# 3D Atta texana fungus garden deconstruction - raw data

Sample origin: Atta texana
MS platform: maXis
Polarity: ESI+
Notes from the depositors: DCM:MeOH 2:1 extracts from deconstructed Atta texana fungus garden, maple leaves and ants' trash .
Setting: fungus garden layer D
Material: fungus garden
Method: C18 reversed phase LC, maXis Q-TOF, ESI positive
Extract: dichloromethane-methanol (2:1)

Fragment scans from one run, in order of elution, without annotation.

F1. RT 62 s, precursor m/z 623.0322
BEGIN PEAKS
[540.006, 100%]
[623.031, 98%]
[477.990, 40%]
[558.017, 30%]
[475.994, 24%]
[393.969, 24%]
[455.987, 18%]
[413.976, 13%]
[415.973, 12%]
[541.008, 11%]
END PEAKS

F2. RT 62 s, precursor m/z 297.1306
BEGIN PEAKS
[297.130, 100%]
[164.095, 17%]
[120.079, 15%]
[265.065, 11%]
[295.106, 9%]
[186.158, 9%]
[136.075, 8%]
[137.076, 8%]
[166.093, 8%]
[185.061, 7%]
END PEAKS

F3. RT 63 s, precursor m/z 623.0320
BEGIN PEAKS
[540.006, 100%]
[623.033, 98%]
[477.988, 37%]
[558.017, 35%]
[475.994, 25%]
[393.970, 23%]
[455.988, 20%]
[413.977, 16%]
[415.972, 16%]
[541.008, 13%]
END PEAKS

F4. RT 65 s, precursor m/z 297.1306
BEGIN PEAKS
[297.130, 100%]
[120.082, 9%]
[221.079, 9%]
[186.088, 8%]
[111.081, 7%]
[295.115, 7%]
[157.132, 7%]
[136.072, 7%]
[216.971, 7%]
[173.089, 6%]
END PEAKS

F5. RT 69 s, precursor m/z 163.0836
BEGIN PEAKS
[116.049, 100%]
[144.043, 52%]
[103.057, 30%]
[161.012, 28%]
END PEAKS

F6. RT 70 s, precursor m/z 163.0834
BEGIN PEAKS
[116.048, 100%]
[144.043, 69%]
[161.072, 38%]
[120.042, 34%]
[134.060, 33%]
[133.055, 24%]
[147.080, 23%]
[117.056, 18%]
[143.010, 15%]
[132.087, 13%]
END PEAKS

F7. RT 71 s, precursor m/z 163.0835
BEGIN PEAKS
[116.050, 100%]
[134.058, 85%]
[144.043, 77%]
[120.047, 70%]
[120.083, 41%]
[103.055, 40%]
[122.080, 35%]
[129.041, 35%]
[98.995, 34%]
[121.039, 34%]
END PEAKS

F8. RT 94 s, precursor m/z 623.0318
BEGIN PEAKS
[540.006, 100%]
[623.032, 93%]
[477.989, 41%]
[558.017, 36%]
[393.970, 27%]
[475.994, 27%]
[455.987, 20%]
[413.977, 17%]
[415.972, 16%]
[331.953, 13%]
END PEAKS

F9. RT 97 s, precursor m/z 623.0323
BEGIN PEAKS
[540.006, 100%]
[623.033, 97%]
[477.990, 40%]
[558.018, 34%]
[475.994, 21%]
[393.970, 19%]
[455.987, 17%]
[541.010, 13%]
[413.976, 13%]
[415.972, 13%]
END PEAKS

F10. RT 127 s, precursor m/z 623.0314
BEGIN PEAKS
[540.006, 100%]
[623.031, 97%]
[477.989, 39%]
[558.016, 34%]
[475.994, 26%]
[393.971, 23%]
[455.988, 20%]
[413.977, 15%]
[415.973, 13%]
[541.008, 12%]
END PEAKS

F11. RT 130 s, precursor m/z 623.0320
BEGIN PEAKS
[540.006, 100%]
[623.033, 86%]
[477.990, 35%]
[558.016, 33%]
[475.995, 25%]
[393.971, 22%]
[455.988, 21%]
[415.972, 16%]
[413.977, 15%]
[331.953, 14%]
END PEAKS

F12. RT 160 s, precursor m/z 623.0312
BEGIN PEAKS
[540.006, 100%]
[623.033, 94%]
[477.989, 40%]
[558.017, 34%]
[393.970, 23%]
[475.992, 23%]
[455.987, 20%]
[415.971, 14%]
[413.977, 14%]
[541.008, 12%]
END PEAKS

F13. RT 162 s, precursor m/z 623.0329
BEGIN PEAKS
[540.006, 100%]
[623.033, 95%]
[477.990, 41%]
[558.018, 34%]
[475.995, 22%]
[393.971, 22%]
[455.986, 18%]
[331.953, 13%]
[415.973, 13%]
[413.976, 13%]
END PEAKS

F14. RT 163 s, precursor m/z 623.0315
BEGIN PEAKS
[540.005, 100%]
[623.032, 87%]
[477.988, 38%]
[558.016, 33%]
[475.991, 23%]
[393.970, 22%]
[455.987, 18%]
[413.976, 14%]
[415.972, 13%]
[541.008, 11%]
END PEAKS

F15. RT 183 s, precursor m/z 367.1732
BEGIN PEAKS
[367.176, 100%]
[365.160, 45%]
[262.142, 18%]
[161.095, 16%]
[136.061, 13%]
[149.059, 12%]
[285.144, 12%]
[137.097, 12%]
[205.122, 12%]
[99.045, 11%]
END PEAKS

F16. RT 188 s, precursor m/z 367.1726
BEGIN PEAKS
[367.172, 100%]
[365.151, 32%]
[365.198, 30%]
[165.089, 13%]
[123.082, 12%]
[145.100, 11%]
[137.095, 11%]
[349.159, 11%]
[305.174, 10%]
[347.192, 10%]
END PEAKS

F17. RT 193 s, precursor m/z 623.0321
BEGIN PEAKS
[540.005, 100%]
[623.031, 81%]
[477.989, 35%]
[558.016, 33%]
[475.993, 25%]
[393.969, 22%]
[455.986, 18%]
[415.972, 13%]
[413.976, 13%]
[331.954, 13%]
END PEAKS

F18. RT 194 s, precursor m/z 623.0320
BEGIN PEAKS
[540.006, 100%]
[623.032, 89%]
[477.989, 42%]
[558.016, 35%]
[393.970, 26%]
[455.986, 24%]
[475.992, 24%]
[413.976, 17%]
[415.973, 14%]
[331.952, 13%]
END PEAKS

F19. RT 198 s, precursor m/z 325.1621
BEGIN PEAKS
[325.160, 100%]
[242.186, 26%]
[323.142, 26%]
[281.173, 21%]
[307.153, 21%]
[131.084, 20%]
[117.070, 16%]
[191.079, 16%]
[245.149, 15%]
[323.184, 14%]
END PEAKS

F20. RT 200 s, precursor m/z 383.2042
BEGIN PEAKS
[383.204, 100%]
[381.189, 50%]
[365.193, 13%]
[120.082, 7%]
[363.174, 6%]
[219.101, 5%]
[133.099, 5%]
[173.097, 5%]
[365.157, 5%]
[125.059, 5%]
END PEAKS

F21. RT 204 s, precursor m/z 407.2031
BEGIN PEAKS
[407.203, 100%]
[405.190, 10%]
[189.093, 9%]
[135.116, 9%]
[185.132, 8%]
[391.204, 8%]
[389.197, 7%]
[123.078, 6%]
[183.116, 6%]
[265.125, 6%]
END PEAKS

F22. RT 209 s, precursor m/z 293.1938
BEGIN PEAKS
[248.116, 100%]
[230.105, 85%]
[257.116, 27%]
[212.095, 12%]
[231.108, 9%]
[249.120, 9%]
[194.083, 8%]
[193.122, 6%]
[275.125, 6%]
[239.104, 5%]
END PEAKS

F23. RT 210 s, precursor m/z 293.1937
BEGIN PEAKS
[248.117, 100%]
[230.106, 99%]
[257.116, 26%]
[212.094, 22%]
[194.085, 12%]
[231.110, 12%]
[249.121, 10%]
[275.128, 8%]
[156.138, 6%]
[239.105, 5%]
END PEAKS

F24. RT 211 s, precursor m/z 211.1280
BEGIN PEAKS
[149.059, 100%]
[105.033, 45%]
[150.068, 14%]
[99.079, 13%]
[207.094, 11%]
[106.040, 10%]
[183.148, 10%]
[147.119, 9%]
[153.058, 9%]
[149.096, 9%]
END PEAKS

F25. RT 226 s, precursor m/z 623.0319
BEGIN PEAKS
[540.006, 100%]
[623.032, 89%]
[477.989, 40%]
[558.016, 38%]
[393.971, 24%]
[475.994, 23%]
[455.987, 18%]
[413.977, 14%]
[331.952, 13%]
[415.972, 12%]
END PEAKS

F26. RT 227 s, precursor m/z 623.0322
BEGIN PEAKS
[540.007, 100%]
[623.033, 88%]
[477.990, 41%]
[558.018, 32%]
[393.971, 24%]
[475.994, 24%]
[455.988, 21%]
[413.977, 17%]
[331.955, 16%]
[415.973, 15%]
END PEAKS

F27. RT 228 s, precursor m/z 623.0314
BEGIN PEAKS
[540.007, 100%]
[623.032, 92%]
[477.990, 42%]
[558.017, 34%]
[475.995, 26%]
[393.972, 20%]
[455.988, 20%]
[415.973, 17%]
[413.978, 16%]
[331.956, 12%]
END PEAKS

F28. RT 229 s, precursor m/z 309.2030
BEGIN PEAKS
[309.203, 100%]
[133.100, 9%]
[147.077, 8%]
[123.080, 8%]
[291.194, 8%]
[95.048, 7%]
[307.148, 7%]
[159.120, 7%]
[151.071, 6%]
[139.114, 6%]
END PEAKS

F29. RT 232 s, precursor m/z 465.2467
BEGIN PEAKS
[465.244, 100%]
[463.236, 22%]
[133.101, 17%]
[161.094, 15%]
[159.113, 14%]
[145.099, 14%]
[211.112, 12%]
[227.142, 12%]
[153.090, 10%]
[165.092, 10%]
END PEAKS

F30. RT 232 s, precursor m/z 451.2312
BEGIN PEAKS
[451.227, 100%]
[449.213, 40%]
[133.101, 21%]
[123.080, 18%]
[163.076, 14%]
[131.084, 14%]
[163.114, 13%]
[197.134, 13%]
[201.127, 13%]
[292.061, 13%]
END PEAKS

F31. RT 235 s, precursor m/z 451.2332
BEGIN PEAKS
[451.229, 100%]
[449.212, 33%]
[449.245, 29%]
[173.130, 18%]
[187.107, 18%]
[133.106, 17%]
[121.100, 16%]
[119.083, 15%]
[239.128, 15%]
[259.171, 14%]
END PEAKS

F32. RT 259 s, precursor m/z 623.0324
BEGIN PEAKS
[540.007, 100%]
[623.031, 81%]
[477.989, 41%]
[558.017, 32%]
[475.995, 25%]
[393.971, 24%]
[455.988, 20%]
[413.977, 14%]
[541.009, 14%]
[415.973, 14%]
END PEAKS

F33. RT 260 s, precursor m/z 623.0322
BEGIN PEAKS
[540.007, 100%]
[623.033, 93%]
[477.991, 43%]
[558.018, 35%]
[393.972, 23%]
[475.994, 22%]
[455.989, 18%]
[413.979, 16%]
[415.975, 16%]
[541.009, 14%]
END PEAKS

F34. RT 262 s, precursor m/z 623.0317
BEGIN PEAKS
[540.006, 100%]
[623.032, 97%]
[477.988, 45%]
[558.016, 36%]
[475.993, 24%]
[455.988, 21%]
[393.970, 21%]
[331.954, 15%]
[413.975, 13%]
[541.010, 12%]
END PEAKS

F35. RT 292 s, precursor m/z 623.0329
BEGIN PEAKS
[623.032, 100%]
[540.005, 99%]
[477.988, 38%]
[558.013, 30%]
[475.994, 22%]
[393.969, 20%]
[455.986, 17%]
[415.971, 16%]
[541.007, 13%]
[413.975, 13%]
END PEAKS

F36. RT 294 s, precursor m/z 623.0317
BEGIN PEAKS
[540.007, 100%]
[623.032, 85%]
[477.989, 41%]
[558.017, 34%]
[393.970, 22%]
[475.994, 22%]
[455.987, 18%]
[415.972, 17%]
[413.976, 16%]
[331.954, 13%]
END PEAKS

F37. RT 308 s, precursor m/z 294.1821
BEGIN PEAKS
[261.149, 100%]
[219.103, 16%]
[276.171, 16%]
[262.153, 15%]
[177.092, 12%]
[237.111, 9%]
[205.086, 8%]
[233.117, 7%]
[205.159, 7%]
[149.099, 7%]
END PEAKS

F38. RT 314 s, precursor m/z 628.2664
BEGIN PEAKS
[185.132, 100%]
[567.240, 72%]
[507.216, 35%]
[508.219, 23%]
[568.244, 21%]
[628.258, 20%]
[143.084, 19%]
[245.152, 17%]
[447.202, 16%]
[327.155, 14%]
END PEAKS

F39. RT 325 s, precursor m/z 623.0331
BEGIN PEAKS
[623.032, 100%]
[562.261, 47%]
[540.005, 44%]
[240.173, 17%]
[477.989, 15%]
[502.240, 15%]
[558.017, 14%]
[563.266, 12%]
[475.992, 7%]
[455.988, 7%]
END PEAKS

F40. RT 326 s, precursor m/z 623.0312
BEGIN PEAKS
[623.033, 100%]
[540.007, 52%]
[562.262, 49%]
[240.175, 22%]
[477.991, 18%]
[563.266, 13%]
[502.241, 13%]
[558.018, 13%]
[475.995, 6%]
[442.222, 6%]
END PEAKS

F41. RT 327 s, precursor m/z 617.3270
BEGIN PEAKS
[240.174, 100%]
[157.100, 20%]
[540.006, 17%]
[241.178, 15%]
[158.106, 11%]
[300.199, 6%]
[558.024, 5%]
[393.973, 5%]
[131.085, 4%]
[199.149, 4%]
END PEAKS

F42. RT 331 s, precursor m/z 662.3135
BEGIN PEAKS
[602.297, 100%]
[662.319, 80%]
[542.273, 69%]
[603.300, 43%]
[482.256, 43%]
[422.233, 27%]
[543.274, 17%]
[362.212, 17%]
[139.074, 15%]
[240.176, 14%]
END PEAKS

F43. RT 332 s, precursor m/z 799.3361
BEGIN PEAKS
[799.335, 100%]
[739.316, 47%]
[297.184, 24%]
[679.291, 19%]
[740.314, 19%]
[237.166, 17%]
[357.205, 11%]
[619.267, 9%]
[741.323, 9%]
[318.303, 8%]
END PEAKS

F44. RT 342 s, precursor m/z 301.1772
BEGIN PEAKS
[301.173, 100%]
[197.136, 24%]
[297.102, 23%]
[155.086, 18%]
[105.068, 13%]
[282.298, 12%]
[279.091, 12%]
[150.089, 11%]
[108.051, 10%]
[195.118, 10%]
END PEAKS

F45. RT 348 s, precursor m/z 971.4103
BEGIN PEAKS
[971.401, 100%]
[911.387, 27%]
[912.395, 16%]
[851.361, 13%]
[409.242, 11%]
[469.253, 7%]
[791.361, 6%]
[852.357, 5%]
[470.261, 5%]
[913.387, 5%]
END PEAKS

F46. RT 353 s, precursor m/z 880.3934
BEGIN PEAKS
[880.390, 100%]
[820.375, 28%]
[318.221, 16%]
[760.344, 16%]
[821.370, 12%]
[761.346, 8%]
[438.267, 8%]
[640.310, 8%]
[378.242, 8%]
[700.325, 6%]
END PEAKS

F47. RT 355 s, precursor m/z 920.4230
BEGIN PEAKS
[920.427, 100%]
[860.409, 35%]
[861.411, 18%]
[800.383, 17%]
[801.395, 9%]
[862.433, 6%]
[740.358, 5%]
[741.367, 4%]
[188.143, 3%]
[316.199, 3%]
END PEAKS

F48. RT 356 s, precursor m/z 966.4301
BEGIN PEAKS
[966.431, 100%]
[906.415, 21%]
[907.410, 10%]
[344.239, 7%]
[846.386, 7%]
[404.259, 6%]
[847.388, 6%]
[908.422, 5%]
[464.284, 5%]
[786.361, 3%]
END PEAKS

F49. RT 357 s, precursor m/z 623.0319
BEGIN PEAKS
[540.005, 100%]
[623.030, 92%]
[477.988, 40%]
[558.015, 31%]
[393.969, 25%]
[455.986, 22%]
[475.992, 21%]
[413.976, 16%]
[331.954, 15%]
[415.969, 14%]
END PEAKS

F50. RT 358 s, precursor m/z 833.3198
BEGIN PEAKS
[833.317, 100%]
[773.304, 58%]
[209.133, 27%]
[167.055, 26%]
[713.274, 24%]
[299.061, 23%]
[355.069, 21%]
[711.283, 19%]
[774.301, 18%]
[239.093, 16%]
END PEAKS

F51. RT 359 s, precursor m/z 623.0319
BEGIN PEAKS
[623.032, 100%]
[540.007, 99%]
[477.990, 40%]
[558.015, 36%]
[393.970, 29%]
[475.992, 24%]
[455.987, 22%]
[415.971, 20%]
[413.976, 17%]
[541.012, 13%]
END PEAKS

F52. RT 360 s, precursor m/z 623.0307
BEGIN PEAKS
[623.031, 100%]
[540.004, 93%]
[477.988, 39%]
[558.016, 33%]
[475.993, 23%]
[393.970, 21%]
[455.986, 19%]
[415.973, 15%]
[541.010, 11%]
[413.976, 11%]
END PEAKS

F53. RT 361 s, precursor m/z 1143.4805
BEGIN PEAKS
[1143.487, 100%]
[1083.461, 11%]
[1084.464, 9%]
[339.293, 5%]
[1023.430, 5%]
[1083.530, 4%]
[1024.451, 4%]
[402.245, 4%]
[581.307, 4%]
[187.151, 4%]
END PEAKS

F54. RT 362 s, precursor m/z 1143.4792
BEGIN PEAKS
[1143.484, 100%]
[1083.456, 18%]
[1023.443, 6%]
[1084.468, 5%]
[145.103, 4%]
[963.438, 4%]
[1085.468, 3%]
[703.364, 3%]
[521.281, 3%]
[265.142, 3%]
END PEAKS

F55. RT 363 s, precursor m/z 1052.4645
BEGIN PEAKS
[1052.467, 100%]
[992.444, 21%]
[993.447, 9%]
[370.256, 5%]
[490.293, 4%]
[551.325, 4%]
[544.342, 4%]
[994.448, 3%]
[932.421, 3%]
[430.277, 3%]
END PEAKS

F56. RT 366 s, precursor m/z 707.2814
BEGIN PEAKS
[365.135, 100%]
[354.261, 28%]
[366.142, 28%]
[312.254, 22%]
[242.140, 17%]
[182.117, 13%]
[200.130, 11%]
[351.285, 11%]
[224.130, 9%]
[165.089, 6%]
END PEAKS

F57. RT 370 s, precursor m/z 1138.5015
BEGIN PEAKS
[1138.507, 100%]
[1078.486, 15%]
[1079.478, 6%]
[637.357, 4%]
[697.384, 4%]
[217.093, 3%]
[1018.458, 3%]
[696.350, 3%]
[395.245, 3%]
[607.262, 3%]
END PEAKS

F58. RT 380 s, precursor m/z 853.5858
BEGIN PEAKS
[853.582, 100%]
[349.239, 4%]
[393.251, 3%]
[497.283, 2%]
[350.238, 2%]
[509.267, 2%]
[481.295, 2%]
[297.085, 2%]
[177.124, 2%]
[555.356, 2%]
END PEAKS

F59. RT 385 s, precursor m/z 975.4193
BEGIN PEAKS
[975.423, 100%]
[915.404, 30%]
[916.403, 13%]
[917.409, 9%]
[413.252, 8%]
[855.375, 7%]
[795.364, 7%]
[353.231, 6%]
[474.272, 6%]
[856.386, 5%]
END PEAKS

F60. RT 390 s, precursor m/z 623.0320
BEGIN PEAKS
[540.006, 100%]
[623.033, 87%]
[477.990, 44%]
[558.017, 35%]
[393.970, 28%]
[475.993, 24%]
[455.987, 22%]
[331.953, 18%]
[413.975, 17%]
[415.973, 15%]
END PEAKS

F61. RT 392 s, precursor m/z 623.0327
BEGIN PEAKS
[540.006, 100%]
[623.033, 98%]
[477.990, 42%]
[558.016, 36%]
[475.996, 27%]
[393.971, 24%]
[455.988, 19%]
[415.972, 17%]
[331.954, 14%]
[413.977, 12%]
END PEAKS

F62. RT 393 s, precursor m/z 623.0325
BEGIN PEAKS
[540.005, 100%]
[623.032, 87%]
[477.988, 36%]
[558.017, 29%]
[475.993, 24%]
[393.970, 23%]
[413.975, 18%]
[455.984, 15%]
[415.971, 15%]
[541.009, 13%]
END PEAKS

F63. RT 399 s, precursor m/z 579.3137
BEGIN PEAKS
[579.312, 100%]
[265.145, 46%]
[519.296, 46%]
[219.136, 31%]
[577.401, 18%]
[283.152, 15%]
[576.423, 15%]
[407.160, 14%]
[520.288, 14%]
[247.135, 13%]
END PEAKS

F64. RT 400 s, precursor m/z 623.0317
BEGIN PEAKS
[540.006, 100%]
[623.032, 87%]
[477.989, 39%]
[558.016, 33%]
[393.971, 24%]
[475.994, 23%]
[455.988, 21%]
[413.978, 16%]
[415.973, 15%]
[541.008, 12%]
END PEAKS

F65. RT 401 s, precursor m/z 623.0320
BEGIN PEAKS
[540.006, 100%]
[623.032, 87%]
[477.989, 39%]
[558.015, 32%]
[475.993, 24%]
[455.986, 23%]
[393.970, 22%]
[413.976, 16%]
[415.974, 15%]
[331.955, 14%]
END PEAKS

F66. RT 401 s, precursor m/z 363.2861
BEGIN PEAKS
[363.286, 100%]
[165.096, 5%]
[129.069, 5%]
[107.092, 4%]
[157.103, 4%]
[185.129, 4%]
[176.107, 4%]
[180.139, 4%]
[206.097, 4%]
[251.146, 4%]
END PEAKS

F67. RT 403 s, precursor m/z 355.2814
BEGIN PEAKS
[355.281, 100%]
[155.108, 31%]
[182.116, 19%]
[117.072, 18%]
[149.061, 16%]
[121.066, 13%]
[152.038, 9%]
[139.075, 9%]
[124.044, 8%]
[185.075, 8%]
END PEAKS

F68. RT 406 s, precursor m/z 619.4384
BEGIN PEAKS
[540.006, 100%]
[619.438, 74%]
[558.017, 44%]
[477.990, 39%]
[393.969, 22%]
[475.994, 20%]
[413.977, 20%]
[455.987, 18%]
[415.972, 15%]
[331.954, 13%]
END PEAKS

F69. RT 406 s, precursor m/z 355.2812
BEGIN PEAKS
[355.281, 100%]
[137.095, 11%]
[155.108, 10%]
[95.052, 8%]
[137.136, 7%]
[133.098, 7%]
[177.165, 7%]
[112.110, 6%]
[182.119, 6%]
[231.033, 6%]
END PEAKS

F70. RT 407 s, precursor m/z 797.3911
BEGIN PEAKS
[243.138, 100%]
[797.395, 64%]
[303.159, 39%]
[363.182, 26%]
[261.149, 21%]
[131.085, 17%]
[244.140, 15%]
[215.109, 15%]
[197.130, 14%]
[737.365, 13%]
END PEAKS

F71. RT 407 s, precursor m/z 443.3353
BEGIN PEAKS
[165.088, 100%]
[443.334, 55%]
[181.120, 37%]
[297.201, 10%]
[325.234, 6%]
[166.090, 5%]
END PEAKS

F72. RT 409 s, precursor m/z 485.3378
BEGIN PEAKS
[375.171, 100%]
[319.107, 41%]
[389.250, 21%]
[447.293, 17%]
[376.175, 14%]
[263.047, 13%]
[431.236, 12%]
[331.204, 10%]
[117.093, 10%]
[320.112, 10%]
END PEAKS

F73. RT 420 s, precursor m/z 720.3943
BEGIN PEAKS
[720.388, 100%]
[660.369, 36%]
[286.181, 28%]
[240.175, 16%]
[304.190, 16%]
[600.351, 14%]
[268.170, 12%]
[661.373, 11%]
[258.183, 8%]
[364.209, 7%]
END PEAKS

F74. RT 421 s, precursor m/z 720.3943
BEGIN PEAKS
[720.392, 100%]
[286.179, 28%]
[660.370, 26%]
[240.174, 18%]
[304.193, 16%]
[355.282, 9%]
[600.347, 8%]
[661.370, 8%]
[540.327, 8%]
[268.172, 8%]
END PEAKS

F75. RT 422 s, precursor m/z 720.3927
BEGIN PEAKS
[720.392, 100%]
[286.178, 31%]
[660.369, 27%]
[304.190, 21%]
[661.372, 12%]
[240.176, 11%]
[259.169, 11%]
[600.352, 10%]
[364.214, 10%]
[346.201, 9%]
END PEAKS

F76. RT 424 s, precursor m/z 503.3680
BEGIN PEAKS
[177.087, 100%]
[193.120, 21%]
[501.343, 19%]
[117.091, 19%]
[281.175, 19%]
[223.057, 13%]
[503.370, 11%]
[115.073, 10%]
[235.095, 10%]
[239.093, 10%]
END PEAKS

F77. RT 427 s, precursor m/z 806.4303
BEGIN PEAKS
[806.428, 100%]
[746.407, 31%]
[312.196, 24%]
[184.073, 13%]
[330.206, 9%]
[313.199, 9%]
[266.190, 9%]
[747.414, 9%]
[372.219, 9%]
[687.389, 7%]
END PEAKS

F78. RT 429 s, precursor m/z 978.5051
BEGIN PEAKS
[978.503, 100%]
[918.488, 16%]
[424.244, 16%]
[364.228, 14%]
[919.483, 12%]
[318.220, 10%]
[923.459, 8%]
[484.264, 7%]
[858.460, 6%]
[502.286, 5%]
END PEAKS

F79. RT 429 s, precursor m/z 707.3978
BEGIN PEAKS
[707.398, 100%]
[705.475, 4%]
[189.166, 3%]
[305.085, 3%]
[285.149, 2%]
[173.130, 2%]
[159.118, 2%]
[349.251, 2%]
[536.282, 2%]
[122.102, 2%]
END PEAKS

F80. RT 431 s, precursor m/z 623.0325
BEGIN PEAKS
[623.033, 100%]
[540.006, 95%]
[477.989, 44%]
[558.019, 34%]
[475.995, 24%]
[393.971, 23%]
[455.988, 21%]
[545.218, 19%]
[413.976, 17%]
[573.214, 16%]
END PEAKS

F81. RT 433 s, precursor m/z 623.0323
BEGIN PEAKS
[623.034, 100%]
[540.009, 93%]
[477.991, 33%]
[558.018, 30%]
[475.994, 23%]
[393.971, 20%]
[455.986, 19%]
[415.972, 15%]
[413.978, 12%]
[541.011, 11%]
END PEAKS

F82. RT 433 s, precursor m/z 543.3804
BEGIN PEAKS
[389.252, 100%]
[447.293, 88%]
[505.338, 67%]
[331.210, 50%]
[175.133, 43%]
[313.197, 39%]
[117.090, 34%]
[371.241, 27%]
[448.298, 21%]
[233.176, 19%]
END PEAKS

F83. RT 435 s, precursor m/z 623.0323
BEGIN PEAKS
[623.032, 100%]
[540.006, 98%]
[477.990, 37%]
[558.017, 35%]
[475.995, 22%]
[455.986, 19%]
[393.970, 18%]
[415.972, 15%]
[413.976, 13%]
[541.009, 11%]
END PEAKS

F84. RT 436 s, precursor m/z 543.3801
BEGIN PEAKS
[389.251, 100%]
[447.290, 81%]
[505.338, 59%]
[117.091, 47%]
[331.210, 41%]
[233.174, 36%]
[175.130, 36%]
[313.199, 36%]
[506.341, 21%]
[390.256, 19%]
END PEAKS

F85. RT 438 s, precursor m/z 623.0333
BEGIN PEAKS
[538.256, 100%]
[565.245, 72%]
[623.032, 65%]
[540.006, 60%]
[521.255, 31%]
[566.250, 31%]
[466.236, 25%]
[539.261, 24%]
[607.254, 22%]
[558.014, 22%]
END PEAKS

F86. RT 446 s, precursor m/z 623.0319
BEGIN PEAKS
[540.005, 100%]
[623.030, 100%]
[477.988, 39%]
[558.016, 38%]
[393.972, 21%]
[475.992, 20%]
[455.984, 18%]
[621.357, 18%]
[415.970, 17%]
[413.977, 13%]
END PEAKS

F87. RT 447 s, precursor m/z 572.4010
BEGIN PEAKS
[389.250, 100%]
[447.290, 83%]
[505.338, 54%]
[117.090, 45%]
[563.374, 42%]
[331.206, 40%]
[175.131, 40%]
[233.174, 34%]
[266.139, 28%]
[390.251, 27%]
END PEAKS

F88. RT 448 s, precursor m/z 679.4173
BEGIN PEAKS
[679.418, 100%]
[184.072, 3%]
[436.298, 2%]
[324.185, 2%]
[247.100, 2%]
[677.396, 2%]
[205.125, 2%]
[159.084, 2%]
[145.052, 2%]
[283.118, 2%]
END PEAKS

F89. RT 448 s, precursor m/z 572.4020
BEGIN PEAKS
[389.251, 100%]
[505.335, 73%]
[447.294, 71%]
[117.089, 60%]
[175.132, 50%]
[313.197, 45%]
[331.204, 38%]
[340.209, 36%]
[563.376, 33%]
[233.175, 29%]
END PEAKS

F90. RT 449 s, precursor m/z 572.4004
BEGIN PEAKS
[447.292, 100%]
[389.250, 80%]
[505.337, 69%]
[175.130, 52%]
[233.176, 44%]
[117.091, 43%]
[313.199, 41%]
[340.209, 40%]
[563.375, 38%]
[331.209, 36%]
END PEAKS

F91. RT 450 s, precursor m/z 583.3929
BEGIN PEAKS
[280.152, 100%]
[583.397, 55%]
[389.250, 37%]
[262.142, 35%]
[234.144, 24%]
[447.293, 22%]
[117.092, 21%]
[505.338, 18%]
[278.142, 15%]
[313.196, 14%]
END PEAKS

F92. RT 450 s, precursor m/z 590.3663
BEGIN PEAKS
[590.367, 100%]
[531.240, 40%]
[532.246, 36%]
[280.154, 29%]
[234.150, 27%]
[487.248, 19%]
[530.343, 17%]
[418.221, 14%]
[478.244, 13%]
[262.143, 11%]
END PEAKS

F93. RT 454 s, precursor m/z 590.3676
BEGIN PEAKS
[533.254, 100%]
[534.257, 18%]
[505.223, 10%]
[460.225, 10%]
[461.232, 9%]
[565.280, 6%]
[564.236, 6%]
[447.217, 5%]
[492.251, 4%]
[590.366, 3%]
END PEAKS

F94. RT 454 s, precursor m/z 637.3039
BEGIN PEAKS
[552.272, 100%]
[635.283, 65%]
[553.278, 35%]
[479.240, 33%]
[551.263, 21%]
[607.253, 19%]
[537.247, 18%]
[467.208, 18%]
[576.385, 15%]
[547.238, 15%]
END PEAKS

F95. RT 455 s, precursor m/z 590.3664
BEGIN PEAKS
[533.255, 100%]
[534.258, 18%]
[505.224, 11%]
[460.226, 11%]
[461.233, 10%]
[564.239, 7%]
[565.280, 7%]
[447.217, 5%]
[492.251, 4%]
[459.218, 4%]
END PEAKS

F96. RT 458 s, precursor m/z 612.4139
BEGIN PEAKS
[612.414, 100%]
[447.294, 19%]
[389.250, 18%]
[563.379, 9%]
[505.336, 9%]
[233.177, 7%]
[175.129, 7%]
[331.208, 7%]
[117.090, 6%]
[313.200, 5%]
END PEAKS

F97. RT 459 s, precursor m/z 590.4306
BEGIN PEAKS
[175.132, 100%]
[117.092, 72%]
[411.360, 62%]
[157.122, 56%]
[530.347, 47%]
[588.353, 45%]
[99.082, 38%]
[280.154, 33%]
[533.257, 32%]
[115.078, 31%]
END PEAKS

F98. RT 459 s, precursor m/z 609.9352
BEGIN PEAKS
[607.254, 100%]
[608.259, 53%]
[447.291, 14%]
[389.251, 11%]
[175.133, 9%]
[547.233, 9%]
[505.334, 9%]
[233.176, 8%]
[117.092, 8%]
[548.240, 6%]
END PEAKS

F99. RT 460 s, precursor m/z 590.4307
BEGIN PEAKS
[533.254, 100%]
[281.139, 36%]
[588.352, 28%]
[175.133, 19%]
[528.331, 18%]
[117.092, 18%]
[411.364, 14%]
[531.330, 12%]
[534.255, 12%]
[282.139, 12%]
END PEAKS

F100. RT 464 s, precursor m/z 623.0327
BEGIN PEAKS
[540.008, 100%]
[623.032, 100%]
[477.989, 36%]
[558.016, 29%]
[475.995, 22%]
[393.970, 20%]
[455.986, 19%]
[415.972, 13%]
[541.012, 12%]
[413.977, 11%]
END PEAKS
